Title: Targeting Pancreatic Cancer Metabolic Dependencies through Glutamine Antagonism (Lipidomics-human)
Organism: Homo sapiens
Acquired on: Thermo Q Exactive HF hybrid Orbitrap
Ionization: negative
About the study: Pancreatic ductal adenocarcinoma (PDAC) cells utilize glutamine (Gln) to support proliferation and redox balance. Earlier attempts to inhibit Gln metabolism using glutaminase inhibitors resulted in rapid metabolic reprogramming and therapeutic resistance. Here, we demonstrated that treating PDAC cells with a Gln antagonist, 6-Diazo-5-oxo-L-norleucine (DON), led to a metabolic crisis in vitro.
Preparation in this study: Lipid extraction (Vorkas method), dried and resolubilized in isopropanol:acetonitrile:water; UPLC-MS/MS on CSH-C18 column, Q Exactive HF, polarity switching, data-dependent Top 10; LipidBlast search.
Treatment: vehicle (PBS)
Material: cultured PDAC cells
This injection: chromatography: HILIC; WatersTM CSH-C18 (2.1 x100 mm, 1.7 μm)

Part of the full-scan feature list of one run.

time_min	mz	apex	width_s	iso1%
8.23	77.7729	2.3e4	9	-
8.23	203.0308	2.1e4	11	-
8.27	94.9913	1.9e4	30	-
8.29	94.9628	8.2e4	7	-
8.29	132.8669	2.2e4	11	-
8.34	94.9962	8.4e4	12	-
8.34	172.9168	3.2e4	9	-
8.34	83.0239	1.9e4	47	-
8.36	188.9384	3.5e4	54	-
8.36	194.9390	3.3e4	33	-
8.38	114.9351	5.3e4	16	-
8.38	171.0659	2.3e4	12	-
8.41	171.0656	3.1e4	19	-
8.41	77.7718	1.9e4	7	-
8.41	157.0248	1.9e4	12	-
8.41	196.9357	1.8e4	15	-
8.43	94.9628	8.6e4	19	-
8.43	170.9962	5.5e4	34	-
8.43	242.0774	4.5e4	16	9
8.43	172.9158	3.7e4	24	-
8.43	150.9365	2.0e4	28	-
8.45	233.9233	2.2e4	60	-
8.50	169.0974	3.6e4	46	-
8.50	187.0971	2.1e4	16	-
8.50	77.7510	1.8e4	5	-
8.52	165.0185	4.0e4	18	-
8.52	121.5247	2.2e4	21	-
8.52	196.9345	1.9e4	26	-
8.54	77.7725	1.9e4	22	-
8.57	266.0451	2.9e4	17	14
8.59	228.9309	5.0e4	58	-
8.59	78.9657	3.5e4	144	-
8.59	194.9390	3.4e4	57	-
8.61	114.9361	3.8e4	11	-
8.61	172.9972	3.0e4	10	-
8.61	121.4808	2.1e4	15	-
8.63	188.9386	4.4e4	49	-
8.63	117.9273	3.6e4	32	-
8.63	292.8906	3.5e4	57	-
8.63	243.0612	2.8e4	15	-
8.63	208.9336	1.9e4	53	-
8.63	256.8895	1.8e4	35	-
8.66	262.9066	5.1e4	39	-
8.66	165.0185	4.6e4	20	11
8.66	195.9050	4.2e4	35	7
8.66	100.9842	4.1e4	153	-
8.66	169.0972	3.4e4	44	-
8.66	102.0546	2.7e4	37	-
8.66	328.8781	2.3e4	33	-
8.66	152.9943	2.1e4	13	-
8.66	150.9370	2.0e4	47	-
8.66	198.9533	1.9e4	41	-
8.68	94.9958	7.8e4	8	-
8.68	196.9351	2.6e4	17	-
8.68	152.9952	2.1e4	13	-
8.71	162.9592	8.5e4	55	-
8.71	155.9458	3.2e4	60	17
8.71	121.4813	2.2e4	6	-
8.71	121.5250	2.2e4	11	-
8.71	102.0550	1.9e4	26	-
8.73	155.9463	2.9e4	80	19
8.73	121.4816	2.1e4	6	-
8.73	77.7737	1.8e4	5	-
8.75	134.9717	2.4e4	53	-
8.75	76.9569	2.4e4	15	-
8.75	121.5266	2.1e4	4	-
8.77	107.9328	5.9e4	67	-
8.80	174.9539	6.6e4	64	-
8.80	170.9959	3.7e4	22	-
8.80	172.9981	3.4e4	25	-
8.80	76.9810	2.7e4	25	-
8.80	90.9858	2.2e4	25	-
8.80	77.7488	1.8e4	7	-
8.80	77.7717	1.8e4	7	-
8.82	94.9962	8.8e4	28	-
8.82	296.0726	3.4e4	15	-
8.82	121.4777	2.2e4	11	-
8.82	121.5213	1.8e4	10	-
8.84	77.9684	4.3e4	162	13
8.84	143.0448	2.2e4	15	-
8.87	146.9649	5.7e4	11	-
8.87	114.9351	4.4e4	22	-
8.87	233.0770	1.9e4	17	-
8.89	116.0933	8.7e4	19	-
8.89	121.4791	2.3e4	7	-
8.89	121.5241	2.1e4	12	-
8.89	77.7721	2.1e4	8	-
8.91	122.1083	2.5e4	11	-
8.91	121.5231	2.4e4	8	-
8.96	165.0185	4.6e4	14	-
8.96	76.9565	2.7e4	12	-
8.98	261.1455	5.2e4	12	-
8.98	122.9662	4.7e4	68	-
8.98	290.0358	2.8e4	15	-
8.98	121.4801	2.6e4	4	-
9.01	94.9623	7.0e4	8	-
9.01	125.8987	4.5e4	39	-
9.01	121.4819	2.1e4	6	-
9.01	195.9946	2.0e4	18	-
9.03	116.0485	6.5e4	10	7
9.03	122.1090	2.4e4	14	-
9.03	122.0604	2.0e4	10	-
9.03	121.5278	2.0e4	5	-
9.05	94.9627	8.8e4	33	-
9.08	116.0480	7.6e4	8	-
9.08	253.1161	4.8e4	8	-
9.08	94.9912	2.3e4	33	-
9.08	259.1292	2.2e4	10	-
9.10	208.9920	5.0e4	13	-
9.10	121.4797	2.5e4	7	-
9.10	121.5231	2.2e4	8	-
9.10	286.9690	2.2e4	13	-
9.10	77.7721	2.1e4	7	-
9.12	94.9632	8.0e4	10	-
9.12	114.9351	5.2e4	9	-
9.12	169.0977	3.0e4	51	-
9.12	90.9861	2.0e4	12	-
9.12	77.7498	2.0e4	8	-
9.12	541.1412	1.9e4	34	-
9.14	114.0770	8.4e4	7	-
9.14	172.9168	2.5e4	11	-
9.14	104.9991	2.4e4	11	-
9.14	172.9986	2.3e4	12	-
9.14	90.9549	2.1e4	11	-
9.16	165.0184	6.0e4	12	-
9.16	76.9812	2.7e4	12	-
9.19	94.9961	8.9e4	15	-
9.21	77.7504	2.3e4	7	-
9.21	260.0118	2.1e4	15	-
9.21	135.9702	1.8e4	12	-
9.21	121.5022	1.8e4	5	-
9.23	188.0233	3.5e4	11	-
9.23	257.1142	3.3e4	12	-
9.23	253.9948	2.9e4	15	-
9.23	222.0430	2.3e4	15	-
9.23	283.0674	1.9e4	16	-
9.23	116.0925	1.9e4	12	-
9.25	94.9958	8.2e4	5	-
9.25	162.9591	3.1e4	12	-
9.25	77.7506	2.5e4	12	-
9.25	77.7731	2.1e4	7	-
9.25	121.5029	2.0e4	12	-
9.27	100.9321	2.9e4	23	-
9.27	288.0203	2.5e4	16	-
9.27	228.0154	1.9e4	15	-
9.30	114.0333	9.5e4	9	6
9.30	114.0774	8.6e4	5	-
9.30	121.0282	4.5e4	96	-
9.32	77.7727	2.3e4	16	-
9.32	94.9912	1.9e4	5	-
9.34	116.9042	4.3e4	7	-
9.34	76.9565	2.7e4	16	-
9.34	90.9543	2.3e4	13	-
9.34	194.8550	2.2e4	18	-
9.36	180.0217	7.4e4	7	-
9.36	114.9358	3.8e4	7	-
9.36	151.0597	2.6e4	19	-
9.36	143.9140	2.3e4	31	-
9.36	77.7846	2.2e4	15	-
9.36	190.0447	2.0e4	15	-
9.38	180.1085	9.1e4	7	-
9.38	165.0183	6.1e4	36	-
9.38	116.9496	4.4e4	8	-
9.38	151.0604	3.8e4	15	-
9.38	121.5269	3.6e4	5	-
9.38	77.7746	3.0e4	7	-
9.38	77.7521	3.0e4	7	-
9.38	194.9534	2.6e4	19	-
9.41	170.9959	5.0e4	32	-
9.41	203.0508	3.0e4	17	-
9.41	198.9535	2.6e4	18	-
9.41	77.7393	2.3e4	15	-
9.41	118.9252	1.9e4	24	-
9.41	77.7856	1.8e4	11	-
9.41	121.4598	1.8e4	8	-
9.43	94.9629	8.8e4	12	-
9.43	135.0007	5.9e4	6	-
9.43	405.1026	4.5e4	16	24
9.43	172.9987	2.3e4	18	-
9.43	218.0212	1.8e4	21	-
9.46	93.0332	5.5e4	31	-
9.46	190.1397	5.0e4	10	-
9.46	163.0385	5.0e4	16	-
9.46	192.9101	3.9e4	14	-
9.46	121.4801	3.8e4	8	-
9.46	77.7730	3.6e4	10	-
9.46	77.7505	3.4e4	12	-
9.46	134.9992	3.3e4	11	-
9.46	94.9913	2.8e4	21	-
9.46	121.5018	2.8e4	6	-
9.46	236.0010	2.6e4	15	-
9.46	90.9860	2.1e4	15	-
9.46	121.5465	2.0e4	19	-
9.46	121.4580	2.0e4	18	-
9.48	135.0572	1.0e5	7	-
9.48	94.9963	8.6e4	19	-
9.48	364.0581	6.1e4	14	-
9.48	217.9905	5.8e4	13	-
9.48	116.9504	5.1e4	18	-
9.48	163.0393	5.0e4	16	-
